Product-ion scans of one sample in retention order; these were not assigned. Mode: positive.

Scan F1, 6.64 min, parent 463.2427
-----
142.0625 / 65,
147.0434 / 74,
158.0723 / 94,
208.9054 / 85,
232.1266 / 95,
277.0899 / 74,
279.1925 / 77,
285.1256 / 84,
387.2300 / 77,
391.2384 / 77,
393.2050 / 68,
393.2603 / 87,
405.7611 / 85,
423.1560 / 68,
424.2702 / 100,
444.9533 / 65,
461.2765 / 68,
461.7225 / 73
-----

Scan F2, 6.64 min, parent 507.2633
-----
125.9452 / 52,
135.9790 / 71,
158.1124 / 50,
171.0649 / 58,
188.8606 / 60,
309.2751 / 100,
382.0822 / 70,
406.1941 / 52,
411.2430 / 55,
421.2161 / 60,
423.1437 / 54,
428.3707 / 78,
440.7823 / 55,
449.9878 / 54,
487.2997 / 57,
493.3585 / 62,
501.3329 / 51,
505.2779 / 51
-----

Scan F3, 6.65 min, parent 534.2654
-----
175.0975 / 54,
199.8368 / 42,
207.1345 / 36,
237.1530 / 42,
243.1484 / 45,
259.0957 / 37,
360.2134 / 61,
377.9547 / 37,
415.1830 / 46,
435.2266 / 41,
445.9319 / 50,
446.2219 / 41,
468.8177 / 39,
485.2416 / 48,
493.1508 / 37,
531.3748 / 76,
532.3837 / 100,
532.4158 / 42
-----

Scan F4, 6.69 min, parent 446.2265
-----
188.1064 / 33,
307.1614 / 40,
315.1575 / 35,
324.2947 / 44,
357.2018 / 39,
411.4162 / 46,
413.7728 / 40,
421.2870 / 36,
431.8287 / 45,
434.2097 / 37,
435.3093 / 37,
435.7951 / 35,
443.3370 / 77,
443.3906 / 100,
443.8077 / 33,
444.1306 / 34,
444.3302 / 75,
444.3914 / 48
-----

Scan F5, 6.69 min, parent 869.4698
-----
203.0535 / 76,
293.1820 / 73,
308.8867 / 68,
330.9365 / 73,
392.2070 / 75,
405.2038 / 75,
407.0686 / 80,
445.0285 / 83,
445.3014 / 76,
540.7905 / 78,
711.0116 / 69,
742.9232 / 73,
759.3444 / 71,
764.9315 / 92,
796.4390 / 90,
814.3182 / 100,
816.2047 / 75,
866.4503 / 93
-----

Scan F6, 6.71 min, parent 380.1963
-----
101.1043 / 60,
146.0966 / 73,
190.1207 / 81,
199.0415 / 73,
229.2735 / 70,
234.0711 / 57,
277.0918 / 57,
281.2545 / 67,
296.1781 / 48,
302.9784 / 54,
311.2311 / 98,
321.2241 / 59,
323.1994 / 52,
332.1869 / 76,
377.1698 / 60,
377.2433 / 100,
377.7459 / 57,
378.0554 / 83
-----

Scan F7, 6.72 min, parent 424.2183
-----
105.0436 / 100,
135.0039 / 68,
135.1033 / 85,
219.0991 / 78,
265.1688 / 92,
295.2029 / 81,
308.8695 / 66,
309.2578 / 63,
310.2209 / 59,
322.8668 / 73,
325.9276 / 76,
341.2792 / 90,
383.1917 / 66,
389.3161 / 75,
421.2874 / 73,
421.3977 / 66,
422.2968 / 76,
422.3541 / 69
-----

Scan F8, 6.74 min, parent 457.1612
-----
142.9406 / 54,
144.9388 / 62,
181.0855 / 43,
195.1193 / 47,
259.7752 / 64,
281.2511 / 50,
287.1722 / 100,
288.9183 / 50,
289.2143 / 58,
313.1720 / 56,
354.1397 / 72,
373.2112 / 54,
387.1830 / 58,
387.2417 / 65,
411.9051 / 51,
417.1884 / 61,
438.1999 / 76,
441.9235 / 61
-----

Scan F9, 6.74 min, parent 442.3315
-----
132.0675 / 58,
159.9039 / 58,
291.2365 / 41,
304.9475 / 55,
308.9953 / 54,
309.2737 / 100,
310.2903 / 45,
338.3335 / 46,
376.8838 / 49,
377.1968 / 55,
379.0852 / 49,
385.1772 / 45,
387.1253 / 63,
406.3104 / 42,
407.4704 / 50,
409.7754 / 53,
439.3671 / 57,
442.3252 / 57
-----

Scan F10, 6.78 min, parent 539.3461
-----
133.0865 / 72,
177.1123 / 62,
207.0658 / 68,
214.2223 / 72,
221.1391 / 63,
257.2604 / 88,
258.2607 / 63,
261.1626 / 62,
287.0475 / 68,
309.1913 / 65,
341.1836 / 78,
365.2274 / 68,
371.2210 / 100,
377.2587 / 74,
397.1648 / 65,
415.1802 / 66,
463.3102 / 62,
495.2388 / 65
-----

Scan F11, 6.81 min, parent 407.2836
-----
108.9293 / 27,
117.0934 / 30,
133.0641 / 27,
133.0889 / 97,
134.0895 / 31,
169.1971 / 30,
177.1150 / 67,
239.1487 / 100,
240.1552 / 31,
257.2469 / 51,
258.2474 / 29,
295.2200 / 32,
321.2169 / 30,
322.6809 / 29,
347.1753 / 33,
365.1819 / 31,
383.2501 / 35,
405.2602 / 31
-----

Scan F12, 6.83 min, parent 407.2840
-----
163.0776 / 51,
234.0742 / 61,
236.1276 / 88,
239.1483 / 72,
250.1229 / 54,
255.7721 / 57,
256.8840 / 59,
257.2509 / 49,
266.9541 / 68,
299.2512 / 65,
326.2260 / 53,
341.2572 / 100,
347.1643 / 51,
349.2735 / 55,
363.3189 / 73,
363.4310 / 58,
405.1322 / 55,
405.2203 / 92
-----

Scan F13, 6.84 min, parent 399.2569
-----
133.0848 / 58,
161.1293 / 30,
171.0816 / 25,
171.1206 / 51,
222.8648 / 45,
227.2022 / 55,
241.0022 / 52,
264.2300 / 52,
281.2513 / 52,
283.2706 / 41,
306.8863 / 52,
311.2769 / 64,
312.3064 / 59,
347.9211 / 89,
365.2390 / 63,
369.7174 / 100,
385.2903 / 52,
397.2969 / 63
-----

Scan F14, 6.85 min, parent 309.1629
-----
143.0129 / 86,
161.0990 / 82,
177.0569 / 94,
207.2464 / 57,
227.1813 / 65,
228.0699 / 78,
235.7945 / 94,
261.1532 / 69,
263.2025 / 100,
267.0875 / 84,
267.1786 / 78,
270.9225 / 63,
300.9232 / 47,
307.1863 / 84,
307.2212 / 67,
309.1635 / 63
-----

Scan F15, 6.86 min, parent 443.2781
-----
154.0973 / 45,
172.0421 / 46,
207.1376 / 52,
217.1273 / 53,
223.1829 / 51,
309.2862 / 100,
315.2640 / 55,
328.2996 / 48,
351.6952 / 47,
356.1313 / 43,
375.3713 / 48,
376.9692 / 39,
383.1787 / 44,
385.1839 / 72,
391.0302 / 51,
441.2226 / 42,
441.6981 / 42,
441.7650 / 54
-----

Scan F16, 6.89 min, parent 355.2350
-----
123.0532 / 57,
157.1308 / 42,
159.0172 / 43,
162.1060 / 40,
180.8396 / 47,
233.1954 / 50,
250.9264 / 58,
264.9651 / 44,
281.0781 / 43,
286.0037 / 44,
295.2854 / 51,
303.7226 / 60,
313.2959 / 45,
314.2898 / 45,
331.2952 / 88,
340.3466 / 100,
353.1411 / 45,
353.2421 / 48
-----

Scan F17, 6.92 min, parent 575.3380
-----
125.0628 / 60,
249.1489 / 48,
265.2506 / 58,
283.2646 / 48,
378.2538 / 51,
402.9133 / 48,
422.1631 / 63,
429.2373 / 48,
429.3363 / 63,
429.4930 / 80,
435.3359 / 67,
436.4036 / 47,
462.0232 / 54,
463.2816 / 53,
496.3170 / 100,
538.2965 / 53,
547.8169 / 54,
573.6379 / 79
-----

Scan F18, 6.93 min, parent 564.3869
-----
113.0615 / 60,
157.1061 / 57,
209.0786 / 62,
248.1574 / 72,
290.2026 / 63,
383.1772 / 50,
392.2913 / 54,
433.9461 / 57,
465.3804 / 83,
487.3658 / 95,
499.2028 / 56,
528.3564 / 51,
539.0032 / 57,
552.8867 / 50,
561.2960 / 100,
561.4013 / 90,
562.4072 / 55,
562.7706 / 49
-----

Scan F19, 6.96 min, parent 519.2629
-----
134.9996 / 29,
139.0783 / 37,
269.9313 / 33,
270.1799 / 39,
317.0939 / 28,
333.8435 / 35,
365.0648 / 28,
384.0266 / 32,
385.1808 / 51,
411.1270 / 34,
456.9469 / 29,
463.1786 / 43,
506.1268 / 29,
507.4842 / 32,
515.8250 / 43,
517.3220 / 30,
517.3651 / 100,
519.2655 / 31
-----

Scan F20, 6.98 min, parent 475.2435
-----
171.1079 / 67,
177.1153 / 89,
219.1025 / 64,
357.1577 / 70,
371.2463 / 66,
379.9350 / 50,
394.9638 / 50,
406.9614 / 59,
410.1188 / 64,
414.8555 / 67,
437.1268 / 62,
443.2684 / 84,
455.1152 / 78,
460.7405 / 100,
472.3412 / 48,
473.2022 / 47,
473.2797 / 75,
473.3637 / 58
-----

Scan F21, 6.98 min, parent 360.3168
-----
119.0917 / 79,
146.1017 / 100,
222.2270 / 96,
227.9561 / 74,
230.9734 / 72,
269.3007 / 56,
321.1641 / 86,
342.3026 / 75,
352.2071 / 49,
358.3170 / 75,
358.3697 / 28
-----

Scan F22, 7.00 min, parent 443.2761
-----
114.0984 / 77,
175.0873 / 79,
177.1683 / 100,
191.9390 / 77,
217.1979 / 70,
285.2673 / 94,
326.3127 / 89,
333.1856 / 96,
344.7552 / 81,
375.6532 / 91,
376.9657 / 75,
401.1493 / 89,
406.8971 / 74,
425.3297 / 77,
425.3661 / 77,
425.7848 / 75,
441.2100 / 75,
441.2529 / 92
-----

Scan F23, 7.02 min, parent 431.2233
-----
111.1190 / 24,
138.1014 / 22,
146.1210 / 19,
148.1170 / 21,
160.1862 / 19,
201.1615 / 22,
271.2373 / 19,
299.2999 / 19,
311.2036 / 17,
311.2948 / 100,
312.2946 / 18,
313.1972 / 21,
313.3064 / 22,
349.2777 / 18,
353.1936 / 20,
425.9450 / 30,
428.3015 / 19,
429.3200 / 36
-----

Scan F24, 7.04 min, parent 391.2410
-----
190.7719 / 79,
195.0976 / 72,
202.0148 / 88,
274.8676 / 72,
275.1547 / 30,
323.2395 / 56,
326.1763 / 74,
332.6702 / 88,
335.2412 / 81,
339.9321 / 84,
349.1663 / 88,
376.8770 / 14,
389.2441 / 100,
389.2777 / 72
-----

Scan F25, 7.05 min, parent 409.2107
-----
112.0945 / 63,
181.2199 / 53,
309.8327 / 57,
311.2932 / 63,
325.6913 / 47,
326.0972 / 73,
326.2733 / 42,
326.3093 / 98,
327.2769 / 80,
339.2207 / 53,
351.9159 / 83,
353.2835 / 43,
367.1666 / 57,
368.3076 / 77,
370.2004 / 55,
407.2686 / 100,
407.3228 / 75,
409.2046 / 42
-----

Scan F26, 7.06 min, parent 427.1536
-----
77.0722 / 35,
142.9465 / 49,
159.9547 / 38,
237.2150 / 30,
239.1375 / 34,
245.7993 / 31,
252.9102 / 56,
287.2608 / 25,
289.0579 / 33,
303.8687 / 31,
311.2937 / 58,
311.7834 / 24,
347.2208 / 24,
347.3209 / 40,
350.1898 / 36,
385.1873 / 45,
416.3365 / 25,
425.3501 / 100
-----

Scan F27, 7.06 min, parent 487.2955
-----
134.9603 / 36,
135.0078 / 32,
148.9830 / 28,
232.9496 / 26,
246.9894 / 26,
253.1749 / 24,
283.2679 / 30,
299.2313 / 30,
355.9143 / 36,
421.1824 / 33,
427.2112 / 100,
429.0188 / 28,
429.2043 / 26,
436.0876 / 32,
443.3106 / 28,
445.1897 / 41,
468.3624 / 26,
484.3755 / 27
-----

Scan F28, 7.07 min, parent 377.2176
-----
160.0932 / 75,
188.9076 / 53,
191.0992 / 89,
195.1371 / 100,
218.1582 / 53,
271.1360 / 78,
295.1935 / 75,
308.9893 / 65,
309.2027 / 67,
373.2200 / 31,
374.2934 / 62,
375.2444 / 64
-----

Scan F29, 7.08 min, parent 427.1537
-----
142.9775 / 14,
172.9926 / 22,
259.0934 / 36,
275.9378 / 12,
285.1837 / 24,
289.2204 / 37,
293.1356 / 45,
296.9090 / 21,
311.2903 / 100,
347.2469 / 28,
360.0334 / 33,
366.9306 / 23,
385.1832 / 41,
414.1510 / 30,
424.2778 / 28,
424.3249 / 18,
425.2641 / 37,
425.2969 / 34
-----

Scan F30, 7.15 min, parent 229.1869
-----
110.9829 / 100,
158.9674 / 78,
163.8618 / 54,
182.8391 / 58,
183.0957 / 80,
183.8009 / 84,
186.9601 / 48,
189.9541 / 64,
191.1847 / 66,
209.1881 / 74,
216.1380 / 86,
227.1700 / 70
-----

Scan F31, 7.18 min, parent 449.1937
-----
245.1667 / 14,
283.1711 / 13,
314.0296 / 11,
328.8995 / 10,
362.2042 / 10,
363.9598 / 13,
369.1680 / 11,
369.2983 / 100,
370.2957 / 26,
371.2969 / 18,
371.3237 / 16,
402.9417 / 12,
404.8893 / 12,
410.7565 / 16,
431.3512 / 11,
447.1405 / 11,
447.3082 / 19,
447.4141 / 12
-----

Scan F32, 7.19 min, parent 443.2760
-----
135.0020 / 44,
262.0840 / 41,
307.1452 / 40,
311.2930 / 100,
315.1764 / 37,
356.9513 / 37,
359.0296 / 45,
384.1868 / 42,
401.2893 / 52,
408.3318 / 38,
409.3498 / 40,
415.6872 / 48,
429.9922 / 40,
440.2825 / 50,
441.2350 / 39,
441.2893 / 47,
441.7326 / 45,
441.7660 / 63
-----

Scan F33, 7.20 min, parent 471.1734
-----
142.9403 / 100,
174.0280 / 35,
195.1238 / 82,
203.1763 / 54,
227.0648 / 48,
258.1525 / 49,
302.9675 / 57,
315.9824 / 38,
321.1787 / 42,
332.9536 / 42,
359.0334 / 50,
368.2926 / 55,
393.4272 / 45,
397.2256 / 40,
404.7769 / 40,
426.8824 / 55,
443.1683 / 35,
469.3312 / 39
-----

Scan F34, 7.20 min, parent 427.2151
-----
133.0909 / 15,
141.1654 / 14,
142.9490 / 12,
151.1022 / 25,
279.9787 / 12,
291.1661 / 15,
298.0793 / 10,
311.3048 / 14,
347.3142 / 100,
348.3233 / 26,
384.2102 / 14,
385.1000 / 12,
386.1647 / 11,
391.3381 / 13,
406.2315 / 15,
417.7549 / 12,
425.2300 / 14,
425.2763 / 11
-----

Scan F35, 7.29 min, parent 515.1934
-----
123.0790 / 47,
142.9343 / 53,
157.0237 / 44,
226.9538 / 41,
325.9788 / 42,
409.1846 / 43,
411.2119 / 45,
427.0714 / 43,
429.1424 / 48,
436.3495 / 49,
482.3193 / 56,
482.8082 / 99,
512.0852 / 41,
512.2338 / 43,
512.3053 / 100,
513.2477 / 44,
513.3409 / 58,
513.3965 / 47
-----

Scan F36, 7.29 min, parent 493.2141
-----
150.9764 / 14,
188.1016 / 20,
257.1814 / 16,
313.2116 / 14,
314.9997 / 17,
359.0408 / 22,
364.2176 / 17,
367.9221 / 15,
409.1927 / 17,
413.3193 / 100,
414.3206 / 33,
415.3245 / 21,
444.9084 / 13,
460.2955 / 27,
460.8056 / 21,
468.2720 / 19,
490.3236 / 21,
490.8079 / 18
-----

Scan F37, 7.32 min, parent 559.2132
-----
142.9409 / 72,
151.0350 / 63,
180.1072 / 68,
199.0953 / 62,
222.0075 / 80,
230.8344 / 61,
271.1522 / 68,
379.3380 / 61,
397.2097 / 63,
401.2690 / 61,
411.3125 / 59,
417.6609 / 62,
508.3093 / 79,
518.3498 / 100,
526.3406 / 61,
534.6411 / 61,
534.9954 / 72,
539.9918 / 73
-----

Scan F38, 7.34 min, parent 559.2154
-----
177.1100 / 63,
183.8302 / 97,
184.1028 / 100,
196.0659 / 70,
209.1502 / 73,
221.1336 / 68,
232.1301 / 78,
277.1519 / 71,
278.2196 / 68,
304.2604 / 68,
338.8358 / 65,
415.2444 / 78,
435.3104 / 63,
453.2998 / 67,
489.7944 / 63,
533.9876 / 68,
538.3373 / 73,
555.8038 / 75
-----

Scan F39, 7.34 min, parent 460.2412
-----
123.1164 / 34,
181.1582 / 34,
280.9547 / 34,
282.2169 / 34,
283.9747 / 39,
339.3237 / 100,
340.3299 / 74,
343.3156 / 34,
382.2151 / 46,
417.0631 / 43,
427.2971 / 43,
447.1689 / 36,
449.3091 / 32,
452.2836 / 38,
456.8019 / 39,
457.3508 / 92,
458.3476 / 75,
458.4169 / 77
-----

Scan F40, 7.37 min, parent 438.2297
-----
166.1441 / 62,
229.0812 / 79,
304.2641 / 74,
315.0067 / 77,
343.0468 / 74,
354.1331 / 55,
355.0174 / 81,
361.3255 / 55,
370.1851 / 57,
375.2100 / 58,
386.7612 / 60,
392.9653 / 77,
397.2015 / 100,
398.7180 / 92,
406.7247 / 100,
407.3349 / 79,
435.2816 / 79,
436.1540 / 62
-----

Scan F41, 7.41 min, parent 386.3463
-----
177.1288 / 37,
202.0943 / 42,
231.0766 / 44,
233.8558 / 58,
236.9302 / 49,
240.1573 / 52,
305.2163 / 39,
315.0459 / 52,
318.1866 / 40,
328.2249 / 49,
329.2351 / 39,
350.2497 / 60,
350.3949 / 47,
351.3976 / 40,
367.3806 / 46,
368.3883 / 100,
369.3933 / 98,
384.2416 / 60
-----

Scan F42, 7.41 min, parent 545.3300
-----
146.0996 / 89,
185.0440 / 70,
188.1045 / 100,
254.1461 / 84,
273.9483 / 91,
299.1902 / 53,
309.1959 / 66,
331.1841 / 59,
349.9704 / 84,
387.9170 / 62,
434.9044 / 55,
448.8504 / 95,
464.7737 / 91,
484.8578 / 77,
489.1394 / 59,
526.3414 / 59,
535.5579 / 97,
543.3782 / 59
-----

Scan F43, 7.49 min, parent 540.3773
-----
102.0692 / 56,
125.1294 / 40,
185.1168 / 34,
223.9628 / 41,
250.2178 / 44,
262.0258 / 44,
265.1628 / 47,
285.2800 / 49,
327.2042 / 66,
328.2243 / 38,
332.1077 / 39,
406.9654 / 46,
435.3604 / 51,
457.1978 / 35,
491.9462 / 38,
498.4824 / 53,
523.4187 / 92,
524.4223 / 100
-----

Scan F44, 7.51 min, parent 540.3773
-----
134.0695 / 47,
155.0997 / 51,
221.1340 / 41,
267.1726 / 40,
269.2682 / 41,
285.2776 / 34,
301.9395 / 56,
327.2051 / 35,
336.9267 / 34,
382.1922 / 33,
425.7195 / 45,
495.0498 / 45,
517.1909 / 33,
523.4131 / 35,
524.4194 / 100,
537.6041 / 42,
538.1125 / 53,
538.3421 / 39
-----

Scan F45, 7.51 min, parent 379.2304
-----
146.0417 / 83,
156.7994 / 72,
161.1347 / 45,
169.0475 / 64,
211.0108 / 85,
247.2491 / 94,
296.9362 / 79,
310.0010 / 89,
317.0586 / 100,
329.7874 / 11,
351.1810 / 47,
376.1242 / 75,
377.2404 / 85,
377.3022 / 43
-----

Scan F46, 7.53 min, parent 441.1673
-----
142.9347 / 75,
174.0988 / 73,
229.2561 / 76,
231.0160 / 69,
282.7926 / 55,
310.8460 / 100,
352.6632 / 87,
353.0407 / 64,
365.6965 / 64,
366.3589 / 95,
393.9721 / 80,
406.1994 / 69,
406.3358 / 84,
418.8171 / 67,
426.3604 / 67,
427.2237 / 58,
436.1335 / 60,
436.9151 / 56
-----

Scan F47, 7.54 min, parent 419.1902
-----
156.8917 / 18,
161.0186 / 28,
226.0854 / 17,
258.9973 / 17,
267.1922 / 18,
293.1559 / 15,
294.1824 / 26,
339.0561 / 22,
339.2828 / 100,
340.2967 / 52,
342.3545 / 17,
361.1821 / 28,
381.3020 / 20,
398.3488 / 15,
416.3528 / 24,
417.1445 / 24,
417.2222 / 15,
417.3279 / 18
-----

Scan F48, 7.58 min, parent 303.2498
-----
107.0741 / 100,
217.0428 / 29,
217.2422 / 43,
229.0242 / 10,
255.1559 / 32,
259.1959 / 40,
284.1597 / 33,
301.0897 / 43,
301.1241 / 36
-----

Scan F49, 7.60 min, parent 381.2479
-----
107.0521 / 63,
206.9836 / 42,
270.9692 / 81,
306.2115 / 81,
313.2120 / 81,
321.0007 / 61,
339.1956 / 23,
342.2848 / 68,
357.9072 / 56,
366.3136 / 60,
375.6694 / 26,
379.2068 / 68,
379.2867 / 100,
379.3270 / 30
-----

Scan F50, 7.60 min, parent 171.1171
-----
127.0760 / 100,
142.9681 / 55,
145.9962 / 98
-----

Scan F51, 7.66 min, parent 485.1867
-----
142.9468 / 66,
148.9614 / 73,
173.0792 / 58,
190.1215 / 100,
254.1368 / 61,
261.2185 / 66,
331.9381 / 66,
338.9539 / 58,
341.2843 / 66,
405.3541 / 80,
407.1550 / 66,
428.3273 / 63,
430.2651 / 72,
444.2587 / 66,
469.3350 / 65,
475.9691 / 59,
483.2628 / 61,
483.3607 / 87
-----

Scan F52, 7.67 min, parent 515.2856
-----
126.0708 / 93,
165.1303 / 70,
207.1412 / 84,
226.9512 / 93,
289.7726 / 100,
297.7054 / 50,
346.7913 / 61,
378.8235 / 86,
381.3102 / 68,
395.7838 / 77,
442.8966 / 68,
455.3456 / 82,
470.7693 / 55,
482.2108 / 61,
499.4125 / 80,
512.3608 / 68,
512.9826 / 89,
513.3554 / 70
-----

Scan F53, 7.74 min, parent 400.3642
-----
123.0793 / 51,
132.9868 / 63,
155.1496 / 81,
163.9409 / 62,
271.9005 / 51,
290.1557 / 54,
300.1759 / 86,
317.0912 / 63,
320.7800 / 49,
332.9215 / 56,
339.2839 / 57,
357.2001 / 60,
373.2323 / 73,
377.8019 / 92,
382.4119 / 79,
383.4048 / 100,
398.3456 / 56,
398.3773 / 62
-----

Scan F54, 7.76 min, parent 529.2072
-----
142.9444 / 100,
207.0725 / 78,
219.1414 / 71,
254.7654 / 85,
352.0287 / 65,
356.2116 / 89,
366.7329 / 96,
393.2937 / 62,
454.7641 / 78,
468.3504 / 69,
487.3667 / 78,
500.2046 / 84,
513.3840 / 78,
514.4034 / 84,
519.1353 / 69,
521.9774 / 64,
526.2827 / 76,
527.3834 / 62
-----

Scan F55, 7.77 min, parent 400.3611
-----
104.9503 / 28,
191.1849 / 80,
201.8739 / 56,
284.2641 / 63,
296.9128 / 37,
310.1453 / 11,
311.2888 / 63,
312.2937 / 83,
352.3835 / 81,
353.4005 / 56,
359.3017 / 52,
381.3997 / 76,
382.4021 / 100,
383.4233 / 46,
385.3272 / 81,
398.1985 / 83
-----

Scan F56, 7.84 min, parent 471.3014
-----
94.9276 / 26,
124.1191 / 31,
146.9815 / 34,
157.0940 / 33,
194.9426 / 27,
209.2460 / 28,
270.9860 / 35,
276.1170 / 38,
276.7291 / 25,
277.3186 / 31,
284.2609 / 44,
294.9106 / 33,
369.9834 / 39,
411.2090 / 29,
437.3281 / 31,
453.3355 / 28,
455.4947 / 28,
469.3547 / 100
-----

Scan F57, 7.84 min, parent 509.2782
-----
108.9985 / 51,
133.0855 / 72,
258.2395 / 49,
268.2543 / 75,
279.0877 / 62,
285.1843 / 65,
314.9969 / 61,
323.2369 / 51,
330.2294 / 100,
422.7982 / 63,
427.3399 / 54,
439.1569 / 72,
445.8083 / 51,
449.1591 / 75,
485.4241 / 63,
494.3961 / 52,
507.3346 / 94,
507.4275 / 66
-----

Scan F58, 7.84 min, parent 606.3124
-----
221.0821 / 11,
242.9257 / 9,
270.9761 / 12,
378.3090 / 9,
382.3333 / 13,
390.6740 / 9,
406.2525 / 10,
435.4200 / 10,
555.3615 / 11,
570.3364 / 9,
570.8498 / 10,
573.3963 / 8,
602.7078 / 14,
603.0498 / 9,
603.4428 / 100,
604.2398 / 10,
604.3474 / 9,
604.4464 / 30
-----

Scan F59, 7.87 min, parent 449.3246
-----
111.0544 / 52,
177.1080 / 62,
185.1608 / 60,
221.1463 / 53,
231.9461 / 34,
239.1474 / 100,
247.0120 / 36,
264.1408 / 32,
265.9648 / 43,
299.2975 / 41,
314.9962 / 61,
344.3206 / 34,
383.2794 / 64,
385.1752 / 62,
433.3463 / 37,
446.4093 / 34,
447.2296 / 52,
447.3043 / 50
-----

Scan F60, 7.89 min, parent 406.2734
-----
89.0144 / 24,
156.1872 / 29,
195.1198 / 100,
240.8734 / 26,
241.0557 / 34,
266.1754 / 24,
270.9785 / 32,
292.7782 / 34,
299.2489 / 48,
299.2986 / 30,
316.3649 / 23,
329.2208 / 42,
343.3239 / 48,
343.3903 / 26,
360.3132 / 18,
384.2574 / 25,
391.1948 / 32,
404.2170 / 21
-----

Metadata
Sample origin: Homo sapiens
Acquired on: maXis
Study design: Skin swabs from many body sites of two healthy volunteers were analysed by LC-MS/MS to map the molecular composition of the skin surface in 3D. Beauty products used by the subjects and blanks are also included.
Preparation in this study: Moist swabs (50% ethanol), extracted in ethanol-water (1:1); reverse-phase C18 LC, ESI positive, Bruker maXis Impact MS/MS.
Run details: method: electrospray ionization (positive), C18 reverse phase, maXis Impact; extract: ethanol-water (1:1); clinical group: healthy; material: skin swab
Project: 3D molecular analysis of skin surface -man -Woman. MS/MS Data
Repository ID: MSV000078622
